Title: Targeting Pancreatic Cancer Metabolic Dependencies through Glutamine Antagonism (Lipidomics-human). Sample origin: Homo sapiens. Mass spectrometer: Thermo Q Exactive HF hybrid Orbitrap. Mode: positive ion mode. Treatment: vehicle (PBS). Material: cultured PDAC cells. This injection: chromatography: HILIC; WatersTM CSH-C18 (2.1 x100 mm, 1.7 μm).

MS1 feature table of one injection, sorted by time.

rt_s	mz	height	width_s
8	121.4559	4.9e4	6
8	77.7350	4.4e4	4
8	121.4999	4.3e4	9
8	77.7683	3.4e4	12
8	485.9193	3.2e4	7
8	77.7231	3.1e4	8
9	207.1591	9.4e4	8
9	122.0846	5.5e4	8
9	684.2017	4.2e4	9
9	126.0776	3.5e4	12
9	116.1072	3.0e4	10
9	77.7565	3.0e4	8
9	610.1829	2.7e4	9
9	138.0913	2.6e4	6
9	121.4762	2.4e4	25
9	128.1436	2.3e4	9
9	126.0915	2.1e4	27
9	140.1070	2.1e4	8
11	136.0483	1.2e5	8
11	115.0634	8.3e4	9
11	166.0864	7.1e4	13
11	130.0866	6.7e4	15
11	151.0326	5.3e4	8
11	282.1906	3.5e4	12
11	121.4981	3.2e4	17
11	77.7335	2.6e4	15
11	221.0743	2.4e4	12
11	120.0658	2.3e4	17
13	111.0557	1.1e5	129
13	114.0441	9.2e4	8
13	136.0217	7.1e4	19
13	89.0603	4.9e4	145
13	112.0622	4.1e4	10
13	130.1852	3.1e4	10
13	133.0860	3.1e4	15
13	183.0046	3.0e4	19
13	165.1123	2.7e4	8
13	172.1697	2.0e4	27
13	73.0656	2.0e4	19
15	123.0555	1.6e5	23
15	100.0762	1.6e5	27
15	168.1231	3.2e4	13
16	228.2321	9.3e4	28
16	167.0129	6.7e4	13
16	186.1853	5.3e4	24
16	347.2421	3.5e4	125
16	364.2684	3.1e4	51
16	121.4541	2.7e4	15
16	213.1596	2.2e4	37
17	170.0965	3.0e4	37
17	97.0402	2.3e4	25
17	144.9513	2.1e4	10
19	163.1329	1.5e5	25
19	102.0918	1.1e5	27
19	86.0607	1.1e5	79
20	135.1017	4.9e4	26
20	107.0707	3.2e4	28
20	142.1228	3.1e4	27
20	155.0703	2.2e4	67
21	165.1136	2.9e4	16
21	121.4550	2.5e4	11
25	173.0810	2.6e4	34
28	144.9506	2.8e4	37
29	212.1497	2.7e4	20
29	121.4556	2.4e4	15
29	77.7344	2.2e4	24
29	84.0451	2.1e4	124
31	217.1073	8.5e4	31
31	121.5002	2.5e4	18
31	77.7570	2.1e4	24
31	168.9462	2.0e4	125
32	203.9557	2.7e4	126
34	329.0045	3.1e4	127
34	234.9177	2.8e4	124
35	136.9499	3.6e4	80
36	121.4999	2.4e4	5
39	171.1380	2.9e4	85
39	123.0807	2.0e4	101
40	261.1207	3.3e4	113
43	202.9216	8.3e4	122
43	212.0394	2.6e4	25
43	212.0331	2.4e4	108
44	162.9292	6.2e4	112
44	84.0563	2.9e4	112
44	121.5016	2.5e4	17
44	268.8930	2.4e4	120
45	112.0509	1.2e5	129
47	121.4566	2.5e4	16
49	98.0718	8.8e4	7
49	112.0873	7.6e4	133
49	122.0715	6.3e4	5
49	163.0980	2.7e4	7
49	136.0871	2.7e4	7
49	149.0824	2.4e4	9
49	77.7582	2.1e4	11
51	125.0823	1.1e5	164
51	126.0664	4.0e4	136
51	137.0822	3.9e4	5
51	140.0818	3.9e4	7
57	145.0135	3.0e4	24
57	212.1502	3.0e4	13
57	172.1527	2.1e4	46
64	206.0248	2.8e4	41
64	77.7363	2.0e4	12
67	145.9856	1.2e5	101
67	121.5017	2.6e4	10
67	77.7586	2.2e4	11
67	122.0066	2.1e4	113
68	103.9558	8.1e4	131
68	105.9540	3.7e4	119
72	121.5013	2.4e4	36
74	155.1543	1.4e5	90
74	127.0729	5.3e4	138
74	101.1078	3.6e4	85
75	233.9148	1.1e5	97
75	139.1231	4.4e4	110
75	199.0754	3.9e4	101
75	182.0846	2.1e4	31
76	197.0598	1.3e5	96
79	77.7348	2.2e4	16
80	121.4562	2.7e4	19
80	173.0810	2.0e4	34
82	177.1123	2.8e4	127
84	144.9277	7.9e4	126
84	124.0414	3.1e4	121
86	145.0139	3.4e4	31
86	212.1515	2.9e4	35
87	96.9578	4.0e4	115
87	186.9442	3.1e4	122
93	75.1006	3.5e4	68
93	121.9664	2.3e4	106
94	121.4568	2.6e4	13
100	125.1075	1.1e5	107
100	129.0660	3.5e4	129
101	111.0921	1.6e5	85
101	99.0922	9.8e4	99
101	235.9130	9.3e4	116
101	217.1044	3.8e4	88
101	375.2135	3.3e4	105
101	212.0395	3.1e4	26
101	144.9508	3.0e4	26
101	165.9825	2.3e4	120
109	85.0767	8.9e4	97
109	212.1498	3.2e4	11
116	145.0137	3.8e4	44
116	121.4574	1.9e4	13
117	158.1541	6.7e4	145
118	129.1388	5.0e4	112
118	125.0381	3.4e4	121
127	121.9581	1.5e5	113
127	123.9550	7.3e4	112
127	122.0716	5.0e4	5
127	141.0510	3.9e4	125
127	137.0823	3.8e4	7
127	140.0819	2.2e4	18
127	172.1332	2.1e4	127
127	121.4504	2.0e4	12
128	121.4946	2.2e4	7
129	144.9511	3.2e4	33
131	166.9802	1.4e5	124
132	215.2230	4.5e4	120
135	97.0766	1.0e5	94
135	73.0768	5.1e4	87
135	212.0383	4.5e4	11
135	284.1965	3.8e4	48
135	193.0949	3.7e4	12
136	172.1162	5.6e4	135
137	212.1495	5.7e4	16
139	194.0846	1.2e5	110
140	547.4712	6.2e4	12
140	212.0394	6.1e4	21
140	77.7544	4.6e4	12
140	766.5578	3.4e4	7
140	367.3197	2.7e4	7
141	638.5710	1.5e5	13
141	369.3517	1.3e5	13
141	627.5333	1.0e5	16
141	337.2732	5.7e4	7
141	882.6041	5.6e4	14
141	240.1422	4.8e4	124
141	648.6283	4.6e4	9
141	646.6122	4.3e4	6
141	193.1336	4.3e4	49
141	226.1800	3.2e4	128
141	412.3056	3.2e4	6
141	341.3046	3.2e4	7
141	601.5180	2.9e4	7
141	837.5463	2.5e4	6
141	257.1496	2.4e4	7
141	171.1380	2.4e4	48
143	612.5553	1.7e5	11
143	584.5237	1.6e5	11
143	762.5269	1.4e5	13
143	285.2419	1.1e5	22
143	121.4973	1.0e5	8
143	788.5420	9.9e4	18
143	790.5574	9.4e4	11
143	77.7559	9.2e4	6
143	582.5081	8.3e4	13
143	700.5707	8.1e4	31
143	880.5888	7.8e4	18
143	520.5078	7.4e4	18
143	594.5812	7.0e4	15
143	77.7666	6.9e4	13
143	625.5178	6.8e4	9
143	540.4251	6.3e4	11
143	734.4963	6.0e4	15
143	631.5647	5.5e4	14
143	556.4925	4.8e4	9
143	871.6966	4.7e4	13
143	581.5490	4.1e4	8
143	904.5890	4.1e4	12
143	902.5745	3.6e4	7
143	810.6807	3.3e4	11
143	568.4565	3.2e4	6
144	362.2974	1.1e5	18
144	540.4608	9.2e4	19
144	549.4868	9.1e4	16
144	504.3229	8.2e4	12
144	621.3096	7.2e4	12
144	601.3826	6.6e4	6
144	536.5023	5.2e4	10
144	376.3126	4.6e4	13
146	121.4980	1.6e5	15
146	294.8609	1.5e5	18
146	77.7334	1.3e5	12
146	637.3035	1.2e5	15
146	810.5986	1.2e5	28
146	77.7557	1.1e5	16
146	742.5731	1.1e5	26
146	185.0766	9.6e4	26
146	350.2061	9.5e4	15
146	680.4787	8.9e4	12
146	468.4403	8.8e4	16
146	510.4873	7.7e4	10
146	121.4320	7.5e4	8
146	638.3349	7.0e4	10
146	748.5266	6.2e4	13
146	568.4922	5.8e4	12
146	691.5087	4.8e4	8
146	424.7494	4.1e4	8
146	728.5574	4.1e4	12
148	794.6043	1.7e5	22
148	800.6507	1.4e5	17
148	796.6196	1.1e5	29
148	702.5413	1.0e5	43
148	121.4522	9.9e4	12
148	355.2264	9.6e4	15
148	465.4405	8.9e4	15
148	768.5520	8.6e4	41
148	393.2969	8.1e4	14
148	351.2429	7.9e4	12
148	496.3772	6.6e4	12
148	800.6150	6.5e4	22
148	749.6230	6.2e4	19
148	852.5578	6.1e4	11
148	751.5458	5.5e4	10
148	824.6524	5.1e4	10
148	355.0692	4.9e4	14
148	842.6616	4.9e4	13
148	554.1753	4.8e4	7
148	385.3304	4.7e4	12
148	760.2047	4.7e4	17
148	834.5991	4.6e4	14
148	357.2141	4.0e4	10
150	812.6146	1.4e5	24
150	520.3679	1.4e5	18
150	371.1009	1.1e5	17
150	398.3047	1.0e5	16
150	441.7874	9.7e4	15
150	402.3362	9.6e4	16
150	121.5210	8.4e4	16
150	544.3669	7.3e4	19
150	783.5708	7.2e4	30
150	436.3413	5.0e4	9
150	461.4093	4.4e4	10
150	77.7317	4.0e4	14
152	489.2263	1.6e5	21
152	768.5874	1.6e5	24
152	71.0855	1.5e5	17
152	340.3567	1.4e5	18
152	774.5992	1.3e5	30
152	272.6874	1.2e5	24
152	71.0862	1.2e5	21
152	174.1681	1.1e5	9
152	387.3100	1.1e5	19
152	369.2993	1.0e5	11
152	352.3567	1.0e5	21
152	194.1433	1.0e5	14
152	706.5731	8.4e4	29
152	692.5210	7.7e4	26
152	485.9069	7.7e4	19
152	820.6200	6.3e4	14
152	721.5554	6.0e4	19
152	732.1946	5.9e4	15
152	389.1109	5.2e4	7
152	572.4356	3.7e4	7
153	722.5950	1.8e5	27
153	98.9846	1.7e5	32
153	690.5058	1.7e5	29
153	77.7226	1.6e5	31
153	724.5262	1.3e5	26
153	297.0820	1.3e5	18
153	773.5877	1.2e5	24
153	750.5416	1.0e5	22
153	370.3498	9.6e4	14
153	339.2318	9.5e4	24
153	802.6657	8.4e4	20
153	451.3887	8.4e4	16
153	506.2531	7.4e4	19
153	792.5885	6.7e4	14
153	702.5056	6.6e4	23
153	433.3782	5.6e4	9
153	811.6026	5.3e4	17
153	77.7453	5.1e4	24
153	818.6043	5.1e4	17
155	782.5672	1.5e5	29
155	717.5605	1.5e5	26
155	296.2943	1.5e5	21
155	121.4326	1.4e5	13
155	283.1608	1.4e5	14
155	440.4089	1.4e5	16
155	177.1272	1.3e5	29
155	358.3097	1.3e5	18
155	664.5256	8.2e4	13
155	376.3203	7.3e4	17
155	674.5111	7.2e4	28
155	334.3100	7.0e4	12
155	270.1955	5.5e4	16
155	426.2996	5.4e4	16
157	121.4773	1.8e5	21
157	299.2578	1.7e5	17
157	307.1899	1.7e5	14
157	763.5924	1.7e5	26
157	144.0807	1.6e5	18
157	371.4461	1.6e5	12
157	384.2525	1.5e5	18
157	294.2787	1.5e5	20
157	382.3094	1.4e5	21
157	421.3159	1.4e5	18
157	477.2958	1.4e5	26
157	349.2267	1.4e5	20
157	77.7234	1.3e5	10
157	440.3573	1.2e5	19
157	484.3832	1.1e5	18
157	199.9656	1.1e5	27
157	324.2892	1.1e5	20
157	565.3136	1.1e5	16
157	528.4093	1.0e5	14
157	77.7357	9.0e4	14
157	343.1983	8.6e4	9
157	281.2469	8.5e4	10
157	430.2845	8.1e4	20
157	399.3571	7.7e4	11
157	271.2264	7.6e4	9
157	362.1591	7.4e4	14
157	676.4897	6.9e4	23
157	340.3205	6.9e4	16
157	446.3157	6.8e4	11
157	870.6927	6.8e4	30
157	338.4547	6.8e4	12
157	379.2374	6.2e4	12
157	121.4105	5.8e4	31
157	814.6861	5.4e4	18
157	241.1544	5.0e4	139
157	121.4926	4.2e4	15
159	174.1695	1.8e5	14
159	121.4758	1.6e5	25
159	322.2736	1.4e5	17
159	77.7668	1.4e5	9
159	77.7218	1.3e5	34
159	200.1174	1.2e5	19
159	364.2838	9.7e4	14
159	331.2471	9.3e4	12
159	466.1747	8.5e4	14
159	254.2475	8.5e4	15
159	341.3158	8.5e4	14
159	352.2626	8.5e4	16
159	77.7111	7.9e4	39
159	294.2060	7.4e4	7
159	375.2423	7.3e4	21
159	702.5614	7.2e4	31
159	121.5197	7.0e4	22
159	486.0856	6.1e4	17
159	370.3313	6.0e4	17
159	337.2155	5.9e4	14
159	558.4204	5.7e4	14
159	167.0338	4.8e4	9
160	237.1119	1.8e5	19
160	77.7677	1.6e5	36
160	280.2631	1.5e5	19
160	174.0868	1.5e5	16
160	368.1534	1.3e5	24
160	191.1429	1.1e5	22
160	327.0079	1.0e5	19
160	342.2999	1.0e5	24
160	193.1384	1.0e5	22
160	312.2315	1.0e5	18
160	291.2526	8.9e4	17
160	550.2319	8.4e4	19
